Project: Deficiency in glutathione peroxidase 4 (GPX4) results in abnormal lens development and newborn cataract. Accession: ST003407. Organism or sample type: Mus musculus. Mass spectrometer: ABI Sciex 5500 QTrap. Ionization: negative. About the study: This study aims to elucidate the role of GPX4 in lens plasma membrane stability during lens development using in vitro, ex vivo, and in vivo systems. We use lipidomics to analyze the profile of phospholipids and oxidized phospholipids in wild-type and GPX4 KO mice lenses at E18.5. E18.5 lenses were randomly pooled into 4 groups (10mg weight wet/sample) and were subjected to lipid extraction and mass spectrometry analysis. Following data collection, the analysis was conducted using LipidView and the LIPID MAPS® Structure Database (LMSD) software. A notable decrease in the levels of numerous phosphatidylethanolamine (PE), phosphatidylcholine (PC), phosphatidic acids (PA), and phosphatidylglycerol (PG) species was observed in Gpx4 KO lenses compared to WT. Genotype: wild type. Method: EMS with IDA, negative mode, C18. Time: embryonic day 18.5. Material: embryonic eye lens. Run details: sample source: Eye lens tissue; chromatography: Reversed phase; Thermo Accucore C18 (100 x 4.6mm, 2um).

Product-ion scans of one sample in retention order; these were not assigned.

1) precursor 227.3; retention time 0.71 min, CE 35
+++ (> 50 %): 142.3, 162.3, 206.4. ++ (15–50 %): 114.1, 178.2, 186.2. + (≤ 15 %): 138.3, 155.9, 163.0, 164.4, 164.8, 166.3, 182.4, 198.4.

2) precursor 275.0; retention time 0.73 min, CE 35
+++ (> 50 %): 170.3, 254.3. ++ (15–50 %): 120.3, 162.4, 171.1, 190.5, 214.3, 232.2, 233.9, 234.4, 236.8. + (≤ 15 %): 142.5, 226.4, 228.5.

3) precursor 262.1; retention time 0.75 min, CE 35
+++ (> 50 %): 171.4, 215.4. ++ (15–50 %): 155.4, 156.4, 175.7, 213.5, 241.4. + (≤ 15 %): 154.3, 189.4, 197.3, 200.0, 217.4, 221.3, 262.0.

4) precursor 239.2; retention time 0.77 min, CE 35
+++ (> 50 %): 194.5, 218.5. ++ (15–50 %): 110.2, 130.5, 170.3, 178.3, 190.6, 198.5, 222.5. + (≤ 15 %): 114.4, 134.3, 154.3, 171.0, 176.4.

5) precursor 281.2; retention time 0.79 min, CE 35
+++ (> 50 %): 220.6, 240.4. ++ (15–50 %): 176.3, 212.5, 216.1, 234.2, 260.2. + (≤ 15 %): 178.6, 196.4, 200.5, 214.4, 232.4, 241.3, 252.5.

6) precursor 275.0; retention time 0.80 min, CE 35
+++ (> 50 %): 214.4, 254.3. ++ (15–50 %): 120.3, 142.4, 146.4, 166.4, 170.4, 190.4, 194.2, 206.5, 210.5, 230.3, 232.3, 234.5.

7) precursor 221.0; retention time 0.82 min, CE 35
+++ (> 50 %): 136.2, 154.3, 156.3, 176.6. ++ (15–50 %): 112.3, 132.3, 155.1, 161.3, 172.4, 174.4, 180.2, 200.3. + (≤ 15 %): 221.2.

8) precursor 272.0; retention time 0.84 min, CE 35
+++ (> 50 %): 172.2, 187.3. ++ (15–50 %): 100.0, 112.2, 118.1, 143.6, 147.4, 155.2, 165.4, 175.5, 191.3, 201.4, 225.5, 231.2.

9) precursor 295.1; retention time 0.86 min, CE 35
+++ (> 50 %): 254.5, 274.4, 276.3. ++ (15–50 %): 118.4, 120.2, 178.3, 182.3, 188.5, 190.4, 206.6, 230.4, 234.4, 246.4, 250.6.

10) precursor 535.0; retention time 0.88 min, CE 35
+++ (> 50 %): 342.5, 390.6, 454.6. ++ (15–50 %): 298.5, 306.2, 314.1, 350.4, 406.2, 430.5, 434.4, 474.4, 494.5, 514.4, 516.4.

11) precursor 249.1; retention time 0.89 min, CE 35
+++ (> 50 %): 208.2, 228.4. ++ (15–50 %): 116.2, 144.4, 160.4, 178.4, 180.2, 188.4, 204.5, 220.4, 249.4. + (≤ 15 %): 140.5, 164.4, 168.4.

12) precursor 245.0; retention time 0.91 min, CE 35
+++ (> 50 %): 180.4, 204.4. ++ (15–50 %): 152.9, 184.4, 216.3, 224.4. + (≤ 15 %): 110.3, 138.5, 140.5, 156.3, 172.3, 176.3, 194.2, 196.4.

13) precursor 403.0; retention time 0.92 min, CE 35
+++ (> 50 %): 298.3, 302.6, 322.4, 342.4, 362.4, 382.4. ++ (15–50 %): 214.2, 278.4, 314.3, 318.5, 334.5, 338.4, 354.5, 384.5.

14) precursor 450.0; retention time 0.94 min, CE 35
+++ (> 50 %): 192.3. ++ (15–50 %): 212.3, 335.3, 409.4, 413.3. + (≤ 15 %): 156.4, 171.6, 193.0, 232.7, 276.4, 319.4, 369.6, 389.3, 429.4.

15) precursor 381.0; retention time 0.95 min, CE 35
+++ (> 50 %): 171.4, 340.5, 360.4. ++ (15–50 %): 272.5, 300.3, 310.4, 312.2, 320.4, 334.8. + (≤ 15 %): 207.1, 232.4, 296.3, 314.6, 322.3.

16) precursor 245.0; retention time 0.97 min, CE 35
+++ (> 50 %): 180.4, 204.3. ++ (15–50 %): 178.7, 224.3. + (≤ 15 %): 104.4, 148.2, 154.4, 160.7, 164.4, 174.2, 184.8, 200.0, 216.3, 224.9.

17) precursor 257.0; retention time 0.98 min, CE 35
+++ (> 50 %): 154.1, 196.3, 210.5. ++ (15–50 %): 188.3, 194.6, 216.3, 236.5. + (≤ 15 %): 102.4, 152.3, 168.3, 176.1, 192.5, 212.3, 228.3.

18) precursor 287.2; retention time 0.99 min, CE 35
+++ (> 50 %): 232.2. ++ (15–50 %): 112.3, 132.2. + (≤ 15 %): 116.2, 182.3, 182.7, 198.3, 214.3, 216.5, 226.3, 240.2, 258.1, 266.3, 268.1.

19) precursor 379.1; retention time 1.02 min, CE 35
+++ (> 50 %): 318.5, 338.4, 358.5. ++ (15–50 %): 210.3, 254.5, 298.3, 310.4, 314.4, 332.5, 340.0, 342.3. + (≤ 15 %): 112.3, 196.3, 250.3.

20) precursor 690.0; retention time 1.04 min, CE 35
+++ (> 50 %): 689.7. ++ (15–50 %): 308.4, 326.8, 336.3, 346.5, 357.8, 368.7, 374.4, 412.5, 461.5, 543.7, 545.4, 612.5, 669.8.

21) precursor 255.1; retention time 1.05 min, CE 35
+++ (> 50 %): 158.3, 170.3, 210.3, 214.4, 234.4. ++ (15–50 %): 142.6, 152.3, 166.1, 171.1, 186.2, 190.3, 194.3, 208.0, 226.2.

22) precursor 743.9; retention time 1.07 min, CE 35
+++ (> 50 %): 494.3, 663.7, 743.8. ++ (15–50 %): 343.3, 346.5, 353.4, 367.6, 384.0, 409.4, 421.5, 519.5, 703.7, 724.0, 725.8.

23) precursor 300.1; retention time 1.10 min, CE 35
+++ (> 50 %): 112.3, 126.3, 239.3. ++ (15–50 %): 155.3, 171.5, 197.4. + (≤ 15 %): 154.5, 157.0, 172.3, 179.2, 196.5, 253.5, 259.5, 279.9.

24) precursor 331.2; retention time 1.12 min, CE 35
+++ (> 50 %): 216.2, 310.4. ++ (15–50 %): 226.4, 234.3, 242.5, 246.3, 270.4, 290.4, 312.5. + (≤ 15 %): 198.4, 202.5, 206.3, 250.4, 292.5.

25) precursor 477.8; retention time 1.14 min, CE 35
+++ (> 50 %): 220.4, 459.2, 477.5. ++ (15–50 %): 147.3, 192.0, 202.4, 219.6, 313.5, 381.2, 391.4, 397.4, 417.5, 441.2, 457.5.

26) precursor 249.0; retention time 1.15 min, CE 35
+++ (> 50 %): 228.3. ++ (15–50 %): 160.5, 208.2, 249.4. + (≤ 15 %): 130.1, 136.1.

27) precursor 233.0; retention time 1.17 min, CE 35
+++ (> 50 %): 214.2. + (≤ 15 %): 132.1, 134.1, 144.2, 165.1, 186.3, 186.9, 188.3, 212.4.

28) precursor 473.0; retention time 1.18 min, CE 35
+++ (> 50 %): 328.4, 348.4, 388.6, 412.5, 452.3. ++ (15–50 %): 352.5, 368.4, 372.3, 386.7, 392.4, 404.6, 428.7, 432.5, 454.5.

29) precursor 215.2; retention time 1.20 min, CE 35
+++ (> 50 %): 156.4. ++ (15–50 %): 155.3. + (≤ 15 %): 128.1, 154.0, 154.7, 157.0.

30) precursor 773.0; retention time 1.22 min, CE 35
+++ (> 50 %): 772.8. ++ (15–50 %): 324.1, 334.4, 460.6, 484.4, 488.5, 508.5, 540.6, 544.6, 550.3, 568.6, 588.8, 608.6, 752.7.

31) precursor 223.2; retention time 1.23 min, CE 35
+++ (> 50 %): 182.3, 202.3. ++ (15–50 %): 116.3, 120.4, 154.5, 158.4, 223.1. + (≤ 15 %): 108.3, 130.5, 140.3, 150.5, 174.4, 178.5, 194.3.

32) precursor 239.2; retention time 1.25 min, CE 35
+++ (> 50 %): 154.3, 194.5, 198.4, 218.5. ++ (15–50 %): 110.3, 134.5, 150.3, 166.3, 168.4, 170.4, 174.4, 178.3, 190.3, 220.6.

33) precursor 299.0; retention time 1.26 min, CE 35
+++ (> 50 %): 196.3, 214.3, 238.4, 278.3. ++ (15–50 %): 150.3, 190.6, 194.3, 210.4, 252.2, 258.4. + (≤ 15 %): 170.2, 170.9, 218.5, 232.3.

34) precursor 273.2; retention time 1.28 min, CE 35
+++ (> 50 %): 170.4, 232.3, 252.4. ++ (15–50 %): 166.2, 168.4, 180.2, 184.6, 188.8, 204.6, 206.4, 208.3, 226.5, 228.3, 244.4.

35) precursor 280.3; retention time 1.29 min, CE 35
+++ (> 50 %): 180.1, 234.3, 260.3, 280.3. ++ (15–50 %): 176.5, 216.2, 219.4, 220.2, 232.3, 233.4. + (≤ 15 %): 121.2, 191.5, 196.5, 232.8.

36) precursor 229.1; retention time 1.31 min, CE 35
+++ (> 50 %): 182.4, 208.5. ++ (15–50 %): 142.3, 158.2, 166.5, 180.5, 184.4, 188.4, 210.4. + (≤ 15 %): 116.5, 134.1, 138.5, 164.4, 200.6.

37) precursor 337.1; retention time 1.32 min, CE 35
+++ (> 50 %): 232.2, 316.4, 318.4. ++ (15–50 %): 118.3, 212.4, 256.4, 266.4, 272.4, 296.2, 298.4. + (≤ 15 %): 204.3, 214.3, 230.3, 276.6.

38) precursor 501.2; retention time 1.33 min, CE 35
+++ (> 50 %): 316.5, 334.4, 336.4, 356.4, 376.4, 400.4, 440.4, 480.4. ++ (15–50 %): 304.5, 310.4, 396.6, 420.4, 436.6, 482.5.

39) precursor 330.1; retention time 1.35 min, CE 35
+++ (> 50 %): 114.3, 156.4, 205.3, 309.6. ++ (15–50 %): 171.7, 218.3, 246.5, 247.5, 283.7, 311.3. + (≤ 15 %): 112.2, 123.4, 265.4, 301.0.

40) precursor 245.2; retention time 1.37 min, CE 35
+++ (> 50 %): 180.3, 204.3, 216.4, 224.3. ++ (15–50 %): 178.2, 181.0, 184.4, 185.1, 196.4, 200.5. + (≤ 15 %): 128.1, 140.3, 152.3, 198.7.

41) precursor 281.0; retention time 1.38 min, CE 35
+++ (> 50 %): 216.2, 234.3, 240.4, 260.5. ++ (15–50 %): 132.4, 152.3, 170.6, 176.4, 196.9, 200.2, 216.5, 220.3, 232.5. + (≤ 15 %): 116.4.

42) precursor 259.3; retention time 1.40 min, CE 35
+++ (> 50 %): 154.3, 174.5, 192.5, 198.3, 218.4, 238.4, 259.4. ++ (15–50 %): 155.4, 170.4, 176.6, 190.4, 194.4, 212.4, 213.8.

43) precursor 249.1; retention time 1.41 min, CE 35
+++ (> 50 %): 228.4. ++ (15–50 %): 160.4, 180.9, 182.4, 188.2, 249.1. + (≤ 15 %): 116.1, 140.3, 179.0, 204.9.

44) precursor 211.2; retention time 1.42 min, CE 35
+++ (> 50 %): 166.4, 170.4, 172.6, 190.4, 192.4. ++ (15–50 %): 104.4, 116.3, 136.2, 142.2, 154.1, 155.4, 162.3, 171.2, 182.2.

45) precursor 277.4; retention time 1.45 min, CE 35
+++ (> 50 %): 132.4, 197.3. ++ (15–50 %): 259.3, 277.4. + (≤ 15 %): 116.3, 133.5, 192.7, 193.4, 213.5, 217.3, 230.8, 240.7, 241.2, 257.5.

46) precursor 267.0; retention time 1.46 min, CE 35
+++ (> 50 %): 150.2. ++ (15–50 %): 134.3, 208.2. + (≤ 15 %): 225.9.

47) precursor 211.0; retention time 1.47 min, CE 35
+++ (> 50 %): 152.4, 172.3, 174.3, 210.6. ++ (15–50 %): 166.3, 182.5. + (≤ 15 %): 130.6, 138.3, 142.3, 150.0, 165.4, 173.3, 190.2, 192.0.

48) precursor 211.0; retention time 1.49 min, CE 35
+++ (> 50 %): 152.2, 174.2. ++ (15–50 %): 150.2, 166.4, 172.5, 182.3. + (≤ 15 %): 134.2, 138.2, 142.2, 153.0, 156.2, 157.0, 170.4, 190.3.

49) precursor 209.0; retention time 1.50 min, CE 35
+++ (> 50 %): 172.5. ++ (15–50 %): 150.2. + (≤ 15 %): 104.5, 118.1, 123.3, 124.1, 156.4, 164.4, 180.5, 209.1.

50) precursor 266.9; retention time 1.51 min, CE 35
+++ (> 50 %): 150.2. ++ (15–50 %): 208.1. + (≤ 15 %): 151.3.

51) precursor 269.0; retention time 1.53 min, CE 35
+++ (> 50 %): 150.3, 152.2. ++ (15–50 %): 210.4. + (≤ 15 %): 208.1, 208.6.

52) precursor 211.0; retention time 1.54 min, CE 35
+++ (> 50 %): 152.4. ++ (15–50 %): 170.0, 172.4, 174.4. + (≤ 15 %): 136.2, 138.2, 142.3, 150.1, 151.0, 155.1, 164.5, 166.3, 190.3, 211.3.

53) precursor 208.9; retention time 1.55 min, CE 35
+++ (> 50 %): 123.2, 150.1, 172.4. + (≤ 15 %): 142.0, 148.4, 156.3, 160.7.

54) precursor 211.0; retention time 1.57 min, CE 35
+++ (> 50 %): 152.3. ++ (15–50 %): 142.3, 150.3, 166.5, 174.4. + (≤ 15 %): 116.2, 172.5, 182.8, 192.1.

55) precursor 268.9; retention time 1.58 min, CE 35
+++ (> 50 %): 152.1. ++ (15–50 %): 150.2, 210.8. + (≤ 15 %): 152.7, 208.2, 210.4, 248.0.

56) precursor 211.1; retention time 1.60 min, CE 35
+++ (> 50 %): 152.2, 172.4, 174.3, 192.4. ++ (15–50 %): 114.3, 142.2, 150.3, 162.5, 166.4, 170.3, 170.8, 182.4, 190.4. + (≤ 15 %): 155.3.

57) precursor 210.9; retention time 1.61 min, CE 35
+++ (> 50 %): 114.5, 142.3, 152.5, 174.4, 192.3. ++ (15–50 %): 138.4, 155.4, 172.4, 190.3. + (≤ 15 %): 125.4, 166.0, 166.7, 175.1, 182.9.

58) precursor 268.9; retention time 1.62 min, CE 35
+++ (> 50 %): 152.2. ++ (15–50 %): 150.2, 210.1, 268.5. + (≤ 15 %): 153.1, 228.4, 248.3.

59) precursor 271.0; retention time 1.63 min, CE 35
+++ (> 50 %): 152.2. ++ (15–50 %): 150.3, 152.8, 154.1, 202.2, 212.2, 252.4. + (≤ 15 %): 117.4, 124.3, 138.5, 156.4, 186.3, 224.5, 230.1.

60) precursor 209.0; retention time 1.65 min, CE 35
+++ (> 50 %): 172.4. ++ (15–50 %): 123.4, 130.4, 142.3, 148.5. + (≤ 15 %): 124.7, 132.3, 140.8, 150.2, 165.3, 173.1, 173.8, 188.3, 188.7.
